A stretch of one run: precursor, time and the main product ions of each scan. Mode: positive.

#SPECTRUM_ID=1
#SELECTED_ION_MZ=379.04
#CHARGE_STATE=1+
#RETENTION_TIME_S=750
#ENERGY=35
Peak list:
311.01/999
310.15/435

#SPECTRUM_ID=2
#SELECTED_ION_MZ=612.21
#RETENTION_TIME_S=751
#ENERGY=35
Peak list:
450.20/999
399.17/829
398.15/812
449.18/505
451.15/460
579.28/433
400.25/323
397.17/287
580.28/213
370.24/195
594.47/165
195.29/163
593.51/129
366.14/128
448.38/125
368.27/118
367.27/105
196.17/100
578.33/82
437.17/81
369.18/73
439.33/72
438.21/71
365.17/68
436.05/65
197.12/62
238.31/62
567.00/58
237.16/57
371.39/48
547.57/45
566.08/42
223.18/39
202.31/36
252.37/36
538.64/33

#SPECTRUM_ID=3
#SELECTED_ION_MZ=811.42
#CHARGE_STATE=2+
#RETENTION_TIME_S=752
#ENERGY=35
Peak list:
736.77/999
680.18/560
737.51/296
788.43/275
1165.54/232
666.30/206
723.00/203
680.89/183
793.64/124
1164.55/99
1222.60/78
1066.50/67
1166.58/63
1065.44/54
728.41/51
994.50/47
1221.51/42
727.74/42
794.47/38
995.54/35
1067.63/34
1223.63/32

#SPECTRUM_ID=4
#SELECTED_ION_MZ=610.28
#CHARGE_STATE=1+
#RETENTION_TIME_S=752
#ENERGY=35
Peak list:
398.16/999
449.18/967
397.17/574
448.17/535
578.23/343
195.18/149
366.19/130
437.20/125
236.22/94
369.30/82
436.15/82
368.14/79
196.25/74
365.16/57
577.20/47
237.27/42
337.21/41
593.29/39
592.18/34
435.27/32

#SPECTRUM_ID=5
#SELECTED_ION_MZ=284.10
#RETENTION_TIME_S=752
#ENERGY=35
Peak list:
152.17/999

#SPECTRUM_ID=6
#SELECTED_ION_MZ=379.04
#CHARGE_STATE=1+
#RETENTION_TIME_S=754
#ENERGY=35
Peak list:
310.99/999
310.00/283

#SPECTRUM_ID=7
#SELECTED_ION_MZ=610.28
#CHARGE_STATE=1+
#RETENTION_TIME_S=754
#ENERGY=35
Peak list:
398.21/999
449.19/985
397.19/564
448.20/562
578.23/317
366.30/147
195.14/145
437.19/134
369.18/111
436.15/78
368.24/77
365.23/66
236.18/61
196.29/52
577.24/51
174.15/43
593.28/41
337.24/35
414.25/33
561.43/31

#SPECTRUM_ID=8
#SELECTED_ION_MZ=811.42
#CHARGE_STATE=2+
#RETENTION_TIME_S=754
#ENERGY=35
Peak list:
736.90/999
680.38/478
788.47/174
1165.53/143
722.76/91
666.19/87
1222.53/87
793.62/80
1164.48/73
737.93/63
1166.65/63
727.95/51
1066.44/51
681.44/47
666.94/39
723.67/32
1221.48/31

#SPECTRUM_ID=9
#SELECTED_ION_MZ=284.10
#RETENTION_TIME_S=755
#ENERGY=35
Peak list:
152.18/999

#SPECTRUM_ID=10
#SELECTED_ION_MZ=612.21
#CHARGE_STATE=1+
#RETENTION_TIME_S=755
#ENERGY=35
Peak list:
450.27/999
398.35/798
399.27/776
449.29/650
451.23/649
580.21/486
400.24/446
397.28/408
579.19/300
366.15/240
594.10/197
438.17/196
448.16/192
195.17/160
369.50/150
549.99/120
437.11/120
236.27/110
367.14/103
595.27/96
224.29/95
578.24/83
196.20/79
436.27/73
238.34/69
197.13/67
566.87/67
291.13/62
371.22/56
577.31/53
348.31/53
349.51/46
368.09/46
203.47/44
497.54/43
423.24/42

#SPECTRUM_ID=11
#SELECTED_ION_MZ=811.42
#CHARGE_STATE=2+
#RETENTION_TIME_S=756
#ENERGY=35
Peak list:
736.87/999
680.34/549
788.48/198
1165.54/174
722.74/141
666.17/95
1164.55/84
1222.53/72
793.58/60
728.08/57
1066.48/55
1166.64/51
737.86/48
666.91/39
723.52/39
995.52/31

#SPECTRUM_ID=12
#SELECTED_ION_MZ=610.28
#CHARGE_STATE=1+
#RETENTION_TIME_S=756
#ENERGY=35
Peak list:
398.25/999
449.21/946
448.21/542
397.22/467
578.14/354
437.13/148
195.14/130
366.18/111
369.24/97
436.18/91
365.17/69
368.21/63
236.26/50
592.23/45
196.15/43
237.19/33

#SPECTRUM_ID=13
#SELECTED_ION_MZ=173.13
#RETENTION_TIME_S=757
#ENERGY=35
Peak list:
155.07/999
152.11/657
132.22/627
145.26/329
156.20/311
127.11/310
152.73/304
131.36/296
164.15/173
129.21/171
59.41/161
128.19/153
117.12/139
150.23/120
97.43/75
130.25/74
161.30/67
69.25/65
141.20/65
95.35/64
158.75/64
99.27/63
101.02/39
157.95/34

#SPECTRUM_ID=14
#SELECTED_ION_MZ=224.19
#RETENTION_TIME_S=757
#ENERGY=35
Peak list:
207.22/999
206.11/851
178.16/686
183.13/357
196.26/219
216.00/209
200.72/94
202.14/93
165.28/82
214.97/74
182.49/55
188.17/52
192.59/50
208.09/49
209.28/40
154.29/39
217.61/39
194.23/38
164.60/35
168.07/32
122.29/31
162.21/31

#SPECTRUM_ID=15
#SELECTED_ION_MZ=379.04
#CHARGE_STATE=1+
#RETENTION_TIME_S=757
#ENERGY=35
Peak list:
310.97/999
310.00/281

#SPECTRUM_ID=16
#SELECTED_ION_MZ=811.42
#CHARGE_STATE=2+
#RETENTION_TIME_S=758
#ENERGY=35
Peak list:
736.89/999
680.57/414
679.93/172
788.33/165
1165.55/164
666.28/163
722.74/108
793.70/82
1222.53/68
1164.56/66
1066.47/64
789.12/59
728.07/57
723.34/56
1065.42/42
1166.64/40
737.85/39
1221.48/36
794.42/31
995.42/31

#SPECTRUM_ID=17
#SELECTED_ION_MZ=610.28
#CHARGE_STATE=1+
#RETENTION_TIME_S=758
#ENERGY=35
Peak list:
449.28/999
398.21/956
448.23/756
397.23/663
578.23/344
195.09/165
366.23/139
437.15/109
436.20/98
365.25/87
577.24/84
368.17/83
369.23/75
236.18/62
196.23/56
592.25/48
593.32/35
435.23/32

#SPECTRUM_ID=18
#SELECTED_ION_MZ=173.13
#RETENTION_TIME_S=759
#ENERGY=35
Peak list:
155.09/999
132.18/778
145.25/443
152.35/425
156.31/292
131.27/267
164.21/251
59.32/210
127.28/193
143.29/187
99.15/168
130.23/167
161.05/161
158.35/136
161.68/125
150.26/117
128.36/102
77.39/86
129.27/85
141.09/64
90.91/50
167.17/49
125.15/43
110.09/32

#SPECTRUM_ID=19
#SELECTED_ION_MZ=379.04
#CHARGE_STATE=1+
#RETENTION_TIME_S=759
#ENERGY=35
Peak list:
310.96/999
310.00/347

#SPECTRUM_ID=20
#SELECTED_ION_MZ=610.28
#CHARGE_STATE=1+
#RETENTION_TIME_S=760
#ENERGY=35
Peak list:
398.23/999
449.19/986
448.16/686
397.26/610
578.23/321
366.29/161
195.14/157
436.17/115
368.11/110
437.11/108
369.19/94
236.23/90
365.19/80
196.20/59
577.26/59
561.21/34

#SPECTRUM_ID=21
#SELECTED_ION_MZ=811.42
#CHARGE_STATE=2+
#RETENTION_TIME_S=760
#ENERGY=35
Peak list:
736.74/999
680.16/562
737.48/326
788.43/215
1165.48/174
680.93/161
722.82/155
666.46/144
1222.54/84
1066.45/83
793.70/83
1164.54/67
1166.58/49
723.53/45
1065.40/43
1221.72/43
801.99/40
665.77/38
728.38/35
995.49/33

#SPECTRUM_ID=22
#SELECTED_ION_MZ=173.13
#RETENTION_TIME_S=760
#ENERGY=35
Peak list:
155.15/999
152.39/859
132.16/523
156.24/486
127.15/474
99.24/456
164.29/417
145.22/411
131.33/347
117.18/301
130.38/239
128.17/212
143.10/206
150.25/176
69.20/135
161.46/116
129.28/112
158.14/99
95.29/95
59.31/94
172.98/74
115.17/55
114.22/51
119.11/30

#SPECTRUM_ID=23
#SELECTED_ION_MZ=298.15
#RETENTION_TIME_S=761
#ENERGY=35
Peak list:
280.69/999
119.14/859
262.99/429
288.97/346
279.73/336
245.05/309
262.36/249
261.33/50
166.07/41
253.41/36
136.31/34

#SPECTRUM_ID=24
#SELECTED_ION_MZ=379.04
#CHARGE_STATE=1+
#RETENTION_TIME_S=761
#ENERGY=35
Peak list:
310.98/999
310.01/289

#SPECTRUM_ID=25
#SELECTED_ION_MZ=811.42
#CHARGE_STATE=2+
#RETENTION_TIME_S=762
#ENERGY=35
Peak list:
736.93/999
680.25/505
788.54/177
1165.48/150
680.95/117
666.15/101
722.83/99
1164.49/92
1222.44/73
793.64/63
1066.42/63
737.87/58
666.86/57
1166.59/45
728.03/43
1065.50/38

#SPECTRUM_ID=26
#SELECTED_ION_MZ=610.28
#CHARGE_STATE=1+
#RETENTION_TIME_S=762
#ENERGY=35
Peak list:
398.27/999
449.28/994
397.24/605
448.20/565
578.27/397
195.12/164
366.33/156
437.22/122
236.16/92
369.21/84
365.19/77
368.21/75
436.21/70
577.37/53
196.15/52
237.17/38
434.07/32
414.35/32
593.19/30
435.44/30

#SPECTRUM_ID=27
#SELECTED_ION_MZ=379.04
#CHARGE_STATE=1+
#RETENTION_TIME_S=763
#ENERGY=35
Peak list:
310.98/999
310.01/327

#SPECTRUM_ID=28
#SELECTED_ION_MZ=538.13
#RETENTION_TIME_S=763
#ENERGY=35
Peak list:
333.99/999
409.09/632
306.10/131
520.11/108
231.07/91
317.10/67

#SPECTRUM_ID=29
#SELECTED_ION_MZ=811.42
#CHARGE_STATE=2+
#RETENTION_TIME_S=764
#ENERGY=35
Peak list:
736.77/999
680.18/482
737.49/326
680.93/204
788.29/187
1165.49/182
722.71/139
666.23/113
1164.41/104
1222.56/99
793.76/93
789.07/80
1166.57/77
1066.46/73
1221.61/64
723.60/59
794.38/54
1065.38/53
666.90/44
308.26/43
728.36/41
995.42/40
1067.56/33

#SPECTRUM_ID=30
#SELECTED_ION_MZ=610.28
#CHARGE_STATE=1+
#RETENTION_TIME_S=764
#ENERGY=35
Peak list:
398.24/999
449.19/959
397.24/569
448.18/557
578.22/359
195.15/167
437.21/146
366.22/130
369.23/123
365.30/92
577.36/85
368.25/73
236.16/70
436.22/63
196.15/61
592.09/48
237.25/42
593.18/36
381.29/32

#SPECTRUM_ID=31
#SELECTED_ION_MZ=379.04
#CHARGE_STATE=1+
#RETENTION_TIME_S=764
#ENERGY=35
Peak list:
310.96/999
309.96/348

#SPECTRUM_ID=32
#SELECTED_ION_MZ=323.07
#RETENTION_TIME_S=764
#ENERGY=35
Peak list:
314.62/999
130.15/965
258.54/563
291.61/551
285.67/548
259.24/85
305.01/62
276.65/60
131.28/35
262.50/34
294.50/31

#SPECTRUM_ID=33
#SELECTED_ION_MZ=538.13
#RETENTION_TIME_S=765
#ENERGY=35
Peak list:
333.98/999
409.10/604
306.14/98
520.08/96
231.12/79
317.10/57

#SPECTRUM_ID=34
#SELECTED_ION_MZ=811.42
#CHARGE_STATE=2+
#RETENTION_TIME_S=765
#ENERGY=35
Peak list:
736.75/999
680.20/519
737.47/331
788.51/243
1165.56/229
722.79/165
680.88/163
793.62/141
666.15/140
1066.43/97
1222.57/86
1164.59/86
728.06/66
1166.63/54
723.50/52
1221.73/52
1065.46/48
308.20/34
666.96/34

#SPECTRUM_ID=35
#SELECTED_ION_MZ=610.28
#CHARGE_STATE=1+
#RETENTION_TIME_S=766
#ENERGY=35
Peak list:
449.18/999
398.21/984
448.17/884
397.19/832
578.36/348
195.19/196
366.22/141
577.38/138
368.21/130
437.18/127
365.23/113
436.13/107
236.22/93
369.27/92
592.14/73
196.26/51
593.31/47
237.35/41
174.16/37

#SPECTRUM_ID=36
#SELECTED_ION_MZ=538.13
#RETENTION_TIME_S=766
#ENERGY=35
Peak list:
334.08/999
408.97/623
305.97/166
520.07/114
231.08/93
317.11/60

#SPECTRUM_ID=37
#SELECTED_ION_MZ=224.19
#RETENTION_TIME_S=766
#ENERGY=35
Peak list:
207.12/999
182.95/336
178.17/238
206.11/233
165.19/144
208.22/108
122.26/95
196.28/87
214.76/68
209.12/65
153.27/53
202.22/48
216.20/38

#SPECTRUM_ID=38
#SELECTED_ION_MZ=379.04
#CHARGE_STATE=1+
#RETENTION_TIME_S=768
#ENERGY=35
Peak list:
310.97/999
309.98/300

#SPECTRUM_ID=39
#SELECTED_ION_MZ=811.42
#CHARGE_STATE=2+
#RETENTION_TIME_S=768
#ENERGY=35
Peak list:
736.95/999
680.18/481
788.42/218
722.98/212
1165.46/187
680.91/146
736.32/138
793.65/129
666.18/120
1222.49/82
728.09/70
1164.47/65
1066.50/62
1166.40/55
666.83/51
1065.41/49
738.04/33
995.36/32
1221.57/31

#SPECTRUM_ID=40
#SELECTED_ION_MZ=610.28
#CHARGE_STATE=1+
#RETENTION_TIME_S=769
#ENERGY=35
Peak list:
449.18/999
398.20/950
448.18/572
397.19/527
578.27/373
195.26/179
366.28/134
437.20/116
436.19/105
369.30/96
236.17/84
196.19/83
365.17/79
368.29/65
592.35/45
593.29/35
237.21/34
577.17/34

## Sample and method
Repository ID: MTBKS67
